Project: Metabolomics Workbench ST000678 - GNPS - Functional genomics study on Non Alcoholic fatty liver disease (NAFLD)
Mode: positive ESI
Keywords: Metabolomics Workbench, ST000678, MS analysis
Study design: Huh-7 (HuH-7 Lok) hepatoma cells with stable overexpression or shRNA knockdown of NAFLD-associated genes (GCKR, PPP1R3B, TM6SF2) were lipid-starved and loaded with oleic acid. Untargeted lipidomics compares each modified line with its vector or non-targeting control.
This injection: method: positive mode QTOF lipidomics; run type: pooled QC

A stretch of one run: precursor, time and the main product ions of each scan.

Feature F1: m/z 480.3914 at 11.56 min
pic 88.1130 / 82.1
pic 89.1149 / 35.1
pic 90.1190 / 4.2
pic 167.9921 / 31.1
pic 462.2467 / 29.2
pic 480.3927 / 100.0

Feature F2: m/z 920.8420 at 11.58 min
pic 135.1185 / 1.0
pic 161.1346 / 0.9
pic 257.2218 / 0.9
pic 367.3350 / 2.2
pic 369.3503 / 7.0
pic 485.4326 / 0.9
pic 511.4477 / 1.0
pic 535.4736 / 1.3
pic 578.5198 / 1.6
pic 579.5168 / 1.2
pic 592.5247 / 0.8
pic 595.5505 / 1.2
pic 605.5328 / 1.2
pic 619.5777 / 0.9
pic 621.5599 / 82.2
pic 623.5764 / 15.0
pic 647.5859 / 10.3
pic 649.5906 / 26.8
pic 675.5750 / 1.3
pic 675.6039 / 2.0
pic 903.8093 / 1.1
pic 920.8408 / 100.0

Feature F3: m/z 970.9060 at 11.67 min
pic 289.2517 / 4.0
pic 369.3549 / 3.3
pic 603.5341 / 34.2
pic 619.6074 / 5.5
pic 621.2967 / 2.3
pic 621.6108 / 3.7
pic 627.5314 / 11.0
pic 629.5500 / 29.4
pic 631.5851 / 2.1
pic 647.6342 / 100.0
pic 657.5831 / 14.0
pic 671.6324 / 63.0
pic 685.6285 / 2.4
pic 687.6306 / 3.6
pic 697.6473 / 8.0
pic 699.6633 / 9.2
pic 845.5569 / 3.4
pic 953.8928 / 23.2

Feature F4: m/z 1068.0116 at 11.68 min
pic 299.2736 / 3.7
pic 317.2830 / 7.6
pic 655.5660 / 44.1
pic 656.5676 / 69.4
pic 684.5997 / 5.1
pic 688.6329 / 4.0
pic 689.6439 / 4.1
pic 690.6458 / 7.2
pic 715.6597 / 49.9
pic 716.6633 / 100.0
pic 742.6780 / 4.7
pic 743.6908 / 3.9
pic 744.6956 / 8.2
pic 767.6911 / 26.5
pic 768.6935 / 68.2
pic 794.7150 / 3.7
pic 982.8826 / 4.1
pic 1032.9417 / 15.9
pic 1050.9513 / 86.9
pic 1064.5637 / 4.5

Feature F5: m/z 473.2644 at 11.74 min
pic 59.0612 / 2.2
pic 59.0660 / 5.5
pic 88.1111 / 0.6
pic 88.1158 / 3.3
pic 378.9082 / 4.3
pic 378.9307 / 2.5
pic 413.2657 / 21.0
pic 473.2695 / 100.0

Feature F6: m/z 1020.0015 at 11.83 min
pic 603.5303 / 9.2
pic 604.5374 / 35.7
pic 605.5398 / 49.8
pic 606.5444 / 30.7
pic 607.5576 / 2.9
pic 632.5638 / 2.7
pic 633.5792 / 4.5
pic 634.5803 / 3.6
pic 690.6463 / 3.7
pic 691.6510 / 5.8
pic 692.6555 / 6.0
pic 717.6732 / 11.5
pic 718.6786 / 49.0
pic 719.6805 / 100.0
pic 720.6850 / 90.9
pic 746.6965 / 2.9
pic 1002.9391 / 7.9
pic 1016.7059 / 2.4

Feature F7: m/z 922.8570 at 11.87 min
pic 201.1634 / 1.5
pic 257.2299 / 1.2
pic 367.3347 / 4.1
pic 369.3481 / 2.7
pic 461.4402 / 1.3
pic 473.4346 / 1.9
pic 541.4908 / 1.8
pic 621.5630 / 5.8
pic 623.5760 / 100.0
pic 649.5896 / 54.7
pic 651.6036 / 2.6
pic 922.8595 / 89.9

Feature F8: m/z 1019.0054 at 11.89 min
pic 576.5036 / 1.7
pic 603.5327 / 21.1
pic 604.5375 / 53.1
pic 605.5408 / 41.4
pic 632.5743 / 2.2
pic 633.5690 / 2.2
pic 690.6453 / 3.0
pic 691.6539 / 4.6
pic 692.6618 / 2.9
pic 693.6662 / 2.9
pic 717.6730 / 23.1
pic 718.6781 / 82.7
pic 719.6813 / 100.0
pic 744.6984 / 2.0
pic 745.6981 / 3.2
pic 746.7130 / 2.4
pic 747.7123 / 3.6
pic 1001.9305 / 7.3
pic 1015.7025 / 2.0

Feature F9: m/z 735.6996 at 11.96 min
pic 135.1133 / 1.0
pic 147.1137 / 0.6
pic 149.1333 / 0.8
pic 175.1517 / 0.7
pic 184.0729 / 2.0
pic 185.0715 / 0.8
pic 189.1592 / 1.2
pic 203.1733 / 0.8
pic 233.2277 / 1.1
pic 257.2303 / 0.6
pic 259.2372 / 0.9
pic 273.2552 / 0.9
pic 287.2720 / 1.9
pic 293.2383 / 0.7
pic 301.2849 / 2.4
pic 367.3533 / 3.1
pic 369.3491 / 25.1
pic 433.4186 / 0.9
pic 447.4226 / 6.5
pic 459.4059 / 0.7
pic 459.4284 / 0.6
pic 473.4459 / 0.6
pic 527.4967 / 1.1
pic 569.5433 / 0.8
pic 581.5280 / 1.3
pic 581.5532 / 0.9
pic 623.6089 / 0.5
pic 735.7010 / 100.0

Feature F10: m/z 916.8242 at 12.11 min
pic 59.0617 / 1.2
pic 339.2895 / 0.5
pic 577.5168 / 0.7
pic 589.5137 / 2.2
pic 591.5302 / 2.6
pic 593.5431 / 0.5
pic 603.5326 / 11.8
pic 604.5360 / 1.1
pic 605.5322 / 0.8
pic 616.5228 / 0.6
pic 617.5493 / 18.9
pic 617.6116 / 1.1
pic 619.5672 / 1.0
pic 629.5384 / 1.9
pic 631.5563 / 1.8
pic 643.6469 / 1.1
pic 821.4736 / 1.5
pic 834.6210 / 0.6
pic 851.5363 / 0.5
pic 899.7585 / 1.0
pic 899.7994 / 1.4
pic 899.9398 / 1.1
pic 913.8644 / 0.8
pic 913.9160 / 0.6
pic 916.8295 / 100.0

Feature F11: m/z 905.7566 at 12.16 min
pic 340.2872 / 0.6
pic 577.5190 / 3.9
pic 578.5247 / 5.6
pic 580.5430 / 0.7
pic 599.5089 / 0.7
pic 603.5339 / 6.1
pic 604.5380 / 16.6
pic 605.5453 / 26.0
pic 606.5505 / 37.4
pic 606.6254 / 0.7
pic 623.5006 / 0.8
pic 631.5650 / 2.2
pic 632.5649 / 5.7
pic 633.5639 / 0.6
pic 634.5807 / 0.7
pic 888.8021 / 2.4
pic 902.9177 / 0.8
pic 905.7623 / 100.0

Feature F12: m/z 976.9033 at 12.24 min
pic 367.3335 / 1.5
pic 369.3493 / 1.1
pic 567.5104 / 0.8
pic 593.5328 / 0.8
pic 621.5595 / 8.0
pic 623.5764 / 5.4
pic 649.5915 / 64.9
pic 651.6083 / 6.3
pic 675.6142 / 3.0
pic 677.6191 / 33.4
pic 703.6392 / 1.7
pic 976.9036 / 100.0

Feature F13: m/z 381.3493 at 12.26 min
pic 60.0829 / 3.7
pic 102.1278 / 100.0
pic 103.0861 / 1.1
pic 103.1314 / 40.9
pic 149.0210 / 1.2
pic 189.1628 / 1.1
pic 191.1787 / 1.7
pic 203.1777 / 1.6
pic 229.1901 / 1.0
pic 271.2404 / 1.1
pic 285.2582 / 1.3
pic 299.2720 / 5.5
pic 311.2730 / 3.2
pic 381.3492 / 30.0

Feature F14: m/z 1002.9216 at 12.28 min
pic 257.2240 / 0.6
pic 367.3376 / 1.4
pic 369.3500 / 2.0
pic 541.5051 / 1.2
pic 591.5406 / 0.7
pic 603.5342 / 1.8
pic 605.5141 / 0.7
pic 617.5488 / 0.6
pic 621.5336 / 1.2
pic 621.5666 / 3.6
pic 623.5763 / 20.5
pic 647.5753 / 6.8
pic 649.5924 / 20.6
pic 651.6127 / 9.0
pic 675.6057 / 13.6
pic 677.6179 / 3.1
pic 679.5832 / 0.7
pic 687.6208 / 0.8
pic 689.6378 / 0.6
pic 701.6083 / 0.7
pic 701.6378 / 0.8
pic 703.6415 / 15.2
pic 717.6750 / 1.0
pic 729.6388 / 1.0
pic 729.6638 / 0.7
pic 985.8631 / 0.8
pic 985.9022 / 2.1
pic 1002.9223 / 100.0
